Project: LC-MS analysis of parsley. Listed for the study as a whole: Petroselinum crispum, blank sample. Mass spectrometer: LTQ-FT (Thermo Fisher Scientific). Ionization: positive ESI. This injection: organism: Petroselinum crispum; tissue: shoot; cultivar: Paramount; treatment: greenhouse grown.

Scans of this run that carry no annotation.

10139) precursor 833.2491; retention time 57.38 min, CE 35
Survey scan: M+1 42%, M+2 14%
high: 271.0355, 519.1143
low: 433.0446, 475.1839, 585.2593

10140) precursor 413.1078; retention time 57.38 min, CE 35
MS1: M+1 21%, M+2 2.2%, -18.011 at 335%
high: 394.2819, 395.2888
mid: 351.6605, 371.4029
low: 123.0120, 125.9823, 196.0963, 212.9746, 224.0816, 233.2323, 238.8932, 251.2272, 255.1935, 277.7083, 280.1955, 283.0869, 287.3432, 294.3576, 301.2819, 310.2932, 324.0605, 329.1987, 335.2155, 338.1703, 339.9661, 341.1369, 353.3562, 357.4066, 362.9459, 367.0615, 368.3768, 376.3271, 382.9480, 384.3694, 385.0106, 404.2857

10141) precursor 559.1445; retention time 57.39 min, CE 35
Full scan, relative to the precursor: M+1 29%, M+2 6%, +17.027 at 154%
high: 542.2916
mid: 294.2830, 295.2497, 395.2642, 459.2839, 474.3942, 479.0665, 498.3626, 524.5755, 527.0698, 537.2214, 541.6698, 542.9089
low: 247.2607, 271.0015, 281.3262, 287.2641, 307.0429, 383.9922, 387.2921, 393.1480, 396.3498, 398.2425, 408.1966, 427.0778, 431.3405, 437.6512, 441.6964, 456.1983, 467.4613, 483.5082, 501.4333, 504.5612, 515.4995, 525.2084, 528.1927

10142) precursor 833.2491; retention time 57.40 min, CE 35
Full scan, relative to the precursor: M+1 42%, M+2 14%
high: 271.0284, 519.1475, 520.1453
mid: 272.0989
low: 433.1009, 434.0936, 476.1072, 585.2776, 586.2250, 748.0209

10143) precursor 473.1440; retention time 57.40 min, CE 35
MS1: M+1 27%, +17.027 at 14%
high: 455.3980
mid: 147.0585, 164.9509, 177.0714, 309.1837, 344.3706, 355.2208, 370.2242, 381.1913, 433.7296, 454.2674, 456.3970, 463.9899
low: 229.2630, 265.2593, 269.1902, 277.0943, 283.2974, 293.2421, 334.2945, 347.2792, 379.1716, 398.7212, 416.8493, 434.3484, 438.1239, 445.4222

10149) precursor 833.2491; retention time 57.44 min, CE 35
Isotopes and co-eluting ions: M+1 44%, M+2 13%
high: 271.0365, 519.0873
low: 433.1548, 475.1747, 585.1944

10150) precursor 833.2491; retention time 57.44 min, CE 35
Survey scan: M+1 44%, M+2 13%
high: 271.0097, 519.1339, 520.0585
mid: 272.0844
low: 313.1285, 433.1370, 434.1240, 476.0800, 568.3317, 585.1523, 586.2241, 816.0810

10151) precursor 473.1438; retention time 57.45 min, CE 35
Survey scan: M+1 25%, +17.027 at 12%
high: 454.7903
mid: 221.1555, 267.0354, 281.3134, 308.9037, 317.0869, 329.3604, 355.0162, 358.3166, 359.3552, 385.1358, 395.1761, 409.1775, 415.4560, 431.2226, 437.4325, 446.3911, 457.7225
low: 147.0442, 172.0335, 183.8404, 217.2271, 226.0340, 260.1782, 270.9240, 273.1403, 301.1469, 307.2328, 330.0759, 349.6541, 399.2599, 400.7748, 407.4731, 422.4850, 429.2527

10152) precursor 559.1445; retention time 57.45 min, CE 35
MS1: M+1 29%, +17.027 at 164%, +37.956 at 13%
high: 542.3874
mid: 213.1936, 367.1968, 377.1594, 394.6780, 471.1533, 514.2736, 515.2377, 525.0589, 528.4313, 530.3880, 540.7034, 541.4382, 543.2377
low: 197.0077, 220.8124, 248.2717, 255.3139, 267.1424, 271.1823, 312.2450, 327.2598, 340.1808, 381.4097, 397.2334, 398.2777, 427.2855, 445.4681, 451.5037, 455.2316, 469.3091, 484.1257, 501.3118, 524.1672, 548.3017, 550.6254

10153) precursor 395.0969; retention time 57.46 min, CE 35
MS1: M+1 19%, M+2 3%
high: 147.0114, 147.9376
mid: 292.1455, 378.1876
low: 118.8869, 119.9980, 126.9707, 127.9758, 165.0325, 166.0226, 232.0561, 275.1636, 291.0725, 377.2222

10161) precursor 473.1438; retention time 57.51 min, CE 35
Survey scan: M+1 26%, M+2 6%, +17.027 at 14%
high: 455.2643
mid: 429.4605
low: 188.9932, 265.2859, 283.1147, 284.9228, 286.1672, 292.6866, 295.2701, 297.2299, 300.1653, 301.2751, 313.2741, 339.6569, 376.8275, 382.4684, 385.3221, 396.6951, 413.1464, 415.2373, 416.3745, 416.9869, 437.1469, 459.2897

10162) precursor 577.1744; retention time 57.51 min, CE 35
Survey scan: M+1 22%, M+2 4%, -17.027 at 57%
high: 396.1799
mid: 394.8867, 558.9374
low: 199.0078, 203.0912, 253.2119, 255.2657, 256.0260, 300.9628, 313.1726, 359.2326, 373.3071, 377.3657, 403.1326, 449.3105, 452.2283, 454.2888, 458.3339, 468.3152, 484.1424, 495.7730, 496.5456, 509.8165, 513.4434, 514.6153, 515.2659, 516.5211, 541.6801, 549.3976, 553.5834, 558.1570, 559.7272, 567.6661

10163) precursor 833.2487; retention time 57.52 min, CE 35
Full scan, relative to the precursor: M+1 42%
high: 271.0848, 519.0815, 520.1363
mid: 272.1345
low: 313.1054, 433.0970, 434.1379, 585.4120, 586.1622, 816.1664

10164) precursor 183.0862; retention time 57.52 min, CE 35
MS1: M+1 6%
high: 146.9555, 164.9111
low: 99.0057, 110.9408, 128.9202, 142.0106

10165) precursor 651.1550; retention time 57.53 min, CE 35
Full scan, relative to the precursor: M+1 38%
high: 271.1327, 519.1747
low: 433.0625, 475.0969, 565.0629

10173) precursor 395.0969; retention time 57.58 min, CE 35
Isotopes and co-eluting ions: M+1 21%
high: 146.9877
low: 118.9797, 127.0342, 165.0241, 231.0521, 291.0580, 377.1353

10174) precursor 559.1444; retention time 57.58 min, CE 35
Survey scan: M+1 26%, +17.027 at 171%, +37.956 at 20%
high: 395.1104, 513.0491, 540.1206, 541.0233, 541.6348
mid: 339.1717, 397.0056, 419.2446, 453.2027, 455.2697, 470.4738, 523.3902, 531.2956, 533.5296
low: 213.0746, 229.1245, 270.9187, 329.1435, 355.3017, 375.1400, 379.3786, 382.3635, 386.3406, 391.9394, 393.2129, 399.3802, 411.4844, 427.3483, 435.1140, 477.3612, 500.4954, 508.2820, 527.3325, 529.6956, 535.7370, 550.2421

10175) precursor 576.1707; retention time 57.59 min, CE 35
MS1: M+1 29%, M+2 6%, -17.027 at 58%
high: 396.0951
mid: 395.0103, 559.3004
low: 202.8957, 219.2362, 255.2059, 301.2066, 308.7443, 310.1570, 342.1643, 346.0143, 358.9750, 375.4398, 394.1143, 420.2638, 445.1232, 465.1882, 466.2294, 473.2467, 474.3028, 476.8344, 487.1963, 495.9976, 516.5432, 519.4152, 523.0513, 532.3839, 533.3591, 541.9440, 544.7360, 547.2238, 548.7227, 558.3555, 560.9169, 568.4728

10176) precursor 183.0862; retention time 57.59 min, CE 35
high: 146.9766, 165.0009
low: 68.9312, 98.9449, 111.0636, 129.0252, 141.9316

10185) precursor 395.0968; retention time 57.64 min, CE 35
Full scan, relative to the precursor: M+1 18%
high: 146.9855
low: 118.9705, 126.9677, 165.0347, 231.0502, 291.1365, 377.0636

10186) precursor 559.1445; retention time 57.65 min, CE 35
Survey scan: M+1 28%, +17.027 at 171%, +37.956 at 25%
high: 455.2873, 513.1055, 540.4318, 541.2358
mid: 249.1812, 266.1522, 311.0542, 395.1641, 399.2238, 405.8123, 434.5137, 485.4435, 486.3252, 515.2936, 522.9891, 523.6017, 543.0206
low: 213.1321, 219.2610, 239.2101, 250.0992, 270.9597, 283.2357, 285.1541, 313.2354, 334.0770, 352.9953, 396.2018, 419.2225, 421.0769, 445.0278, 448.7854, 481.3713, 501.2067, 522.2435, 544.4317

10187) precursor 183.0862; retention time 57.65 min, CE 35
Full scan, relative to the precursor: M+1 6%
high: 146.9099, 164.9519
low: 68.9284, 98.9745, 111.0293, 129.0204, 142.0119

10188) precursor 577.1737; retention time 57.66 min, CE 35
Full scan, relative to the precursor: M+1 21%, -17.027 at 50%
high: 395.2396, 396.1950
mid: 496.3452, 558.0294, 559.5482
low: 212.0228, 244.0220, 271.0934, 279.0311, 301.2878, 342.2238, 427.1558, 430.0285, 439.4792, 447.0811, 448.1420, 452.7355, 465.1558, 466.7286, 492.7109, 495.3768, 501.2352, 503.5551, 505.5819, 512.0572, 513.3399, 516.7463, 522.9725, 531.1483, 533.1735, 540.2092, 541.4842, 542.6972, 549.4069, 550.6152, 558.9464

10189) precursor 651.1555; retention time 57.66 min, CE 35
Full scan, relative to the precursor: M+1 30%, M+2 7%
high: 271.0585, 519.1209
low: 433.0546, 475.1929, 565.1614, 632.3223

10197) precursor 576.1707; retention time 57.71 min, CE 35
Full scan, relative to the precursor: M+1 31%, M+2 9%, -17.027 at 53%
high: 395.2251
mid: 558.2614
low: 165.0383, 255.0742, 358.9640, 540.9878, 557.2581

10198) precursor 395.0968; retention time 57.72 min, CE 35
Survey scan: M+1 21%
high: 146.9753
low: 118.9493, 126.9374, 165.0680, 231.0381, 291.0735, 377.1491

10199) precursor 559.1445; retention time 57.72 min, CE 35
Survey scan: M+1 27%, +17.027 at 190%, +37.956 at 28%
high: 541.0895
mid: 267.2777, 394.9717, 427.3262, 495.6520, 513.0406, 515.4753, 549.6746
low: 176.9035, 221.9991, 238.1378, 252.9288, 255.2780, 256.9525, 270.7925, 292.8935, 299.0463, 349.1540, 355.2624, 357.3594, 365.0083, 386.0552, 389.1130, 421.1829, 425.3312, 434.2350, 441.4370, 455.1554, 469.2181, 485.4433, 491.3491, 496.7979, 527.3979, 529.3877, 536.1607, 541.9645

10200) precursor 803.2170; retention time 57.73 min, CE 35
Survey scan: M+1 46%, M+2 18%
high: 517.1507
mid: 287.0742, 301.1566, 337.2135, 355.1441, 486.9860
low: 243.1325, 290.1579, 302.0996, 303.0097, 305.1046, 307.2076, 325.2448, 329.1953, 403.2286, 463.0688, 469.1441, 499.1342, 773.0424, 784.3500, 785.2983

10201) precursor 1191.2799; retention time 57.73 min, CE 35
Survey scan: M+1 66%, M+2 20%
high: 519.2011, 1027.0010
mid: 779.2854, 1173.2019
low: 349.3764, 433.0853, 457.2174, 475.1113, 483.3136, 505.5365, 576.9486, 578.8492, 597.3047, 615.1709, 664.8290, 673.0787, 743.2505, 757.0290, 761.0035, 780.5872, 797.1721, 844.7563, 845.3568, 863.2129, 881.2770, 905.4899, 943.0841, 991.0133, 996.3787, 1008.9792, 1048.3625, 1105.7805, 1146.8099

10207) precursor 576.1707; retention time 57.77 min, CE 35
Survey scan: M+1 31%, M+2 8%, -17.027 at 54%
high: 395.2008
mid: 558.3527
low: 255.1439, 359.0297, 465.1837, 557.5278

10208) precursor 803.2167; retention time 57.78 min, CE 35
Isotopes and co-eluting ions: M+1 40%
high: 517.0658
mid: 287.0712, 325.1808, 337.1053, 355.1737, 487.0568
low: 243.0995, 285.0907, 290.1615, 292.1813, 301.0475, 302.1937, 305.1125, 307.1010, 339.0302, 403.2639, 433.3281, 451.2359, 469.2263, 481.1713, 498.8401, 517.6965, 519.0712, 671.2260, 756.9645, 772.7668, 784.4423, 785.2996

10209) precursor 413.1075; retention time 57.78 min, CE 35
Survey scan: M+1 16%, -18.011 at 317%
high: 395.1569
mid: 267.1362, 367.4508, 377.2810, 394.2823
low: 145.1113, 161.0820, 188.8717, 205.0744, 224.1926, 225.2352, 239.0537, 250.3006, 255.1853, 256.1802, 257.7794, 262.1531, 279.1936, 295.1322, 301.2449, 310.2546, 315.6947, 325.3040, 330.7915, 333.1531, 339.2870, 340.1447, 353.1440, 354.8362, 369.0263, 369.8614, 372.4177, 381.0901, 384.2753, 385.4236, 396.2688

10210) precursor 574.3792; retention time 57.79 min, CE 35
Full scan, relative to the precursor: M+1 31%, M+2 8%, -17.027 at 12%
high: 556.9268
mid: 173.0384, 216.7898, 279.0056
low: 175.1300, 176.8989, 191.2172, 192.8217, 221.0594, 232.8705, 234.8634, 264.9699, 297.1909, 305.0088, 309.1541, 315.1640, 322.8714, 352.9172, 366.9635, 370.2817, 373.3419, 379.0126, 381.2651, 385.3805, 411.0078, 431.2581, 436.3614, 437.1265, 453.0812, 498.9987, 514.8467, 530.4767, 531.9394, 539.1744, 544.6334, 557.7645

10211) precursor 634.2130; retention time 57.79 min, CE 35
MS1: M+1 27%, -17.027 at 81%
high: 616.1286
mid: 453.0005, 589.9317, 598.2928, 616.8491
low: 233.1001, 270.9687, 299.3336, 303.3079, 308.0825, 324.6670, 327.0995, 350.2071, 357.3075, 358.0859, 403.4820, 419.4479, 437.3469, 451.1645, 452.3738, 457.2095, 490.3474, 502.5170, 504.2852, 505.1884, 509.0368, 567.6869, 572.1426, 580.7379, 588.1674, 591.9984, 596.9561, 600.3682, 602.7203, 606.3206, 622.2158

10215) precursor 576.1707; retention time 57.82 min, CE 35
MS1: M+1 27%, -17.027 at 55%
high: 395.0029
mid: 558.2823
low: 255.2057, 359.0723, 557.4225

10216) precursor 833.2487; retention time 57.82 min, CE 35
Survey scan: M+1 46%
high: 271.0623, 519.0660
low: 433.1744, 585.3035, 815.1606

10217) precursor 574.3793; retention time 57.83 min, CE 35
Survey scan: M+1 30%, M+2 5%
high: 557.2134
mid: 173.0736, 177.1176, 191.0312, 322.8663, 556.3965
low: 216.9837, 220.9996, 234.2915, 235.0502, 253.1255, 260.9475, 265.0125, 269.0862, 278.0883, 278.9490, 305.0378, 309.2719, 327.2967, 348.9720, 366.9628, 371.3461, 381.1201, 385.2379, 407.2609, 410.9833, 425.0583, 429.2061, 436.9680, 455.1692, 467.8572, 486.3579, 492.3010, 513.3089, 516.4329, 540.2268

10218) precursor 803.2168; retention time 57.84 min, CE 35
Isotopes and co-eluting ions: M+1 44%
high: 517.0709
mid: 287.0582, 337.1891, 355.0634
low: 271.1169, 290.1231, 293.2499, 301.0415, 302.1456, 303.2587, 304.9841, 319.1428, 325.2005, 379.1031, 403.1336, 451.1378, 463.2761, 468.9290, 487.1649, 498.8599, 772.8342, 785.1229

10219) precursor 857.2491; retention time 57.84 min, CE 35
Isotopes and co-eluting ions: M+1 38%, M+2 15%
high: 271.0467, 519.0775, 839.1140
mid: 591.2040, 821.2314
low: 313.1703, 321.1404, 349.1378, 367.1536, 393.1351, 433.0930, 501.2111, 551.2770, 555.1727, 561.0406, 569.2729, 573.1497, 609.1358, 633.0264, 699.2581, 771.3475, 803.1469, 813.1127

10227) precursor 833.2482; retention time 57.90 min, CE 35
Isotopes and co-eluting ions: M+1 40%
high: 271.1054, 519.1101
low: 313.1955, 433.0510, 475.1616, 585.2211, 815.1784
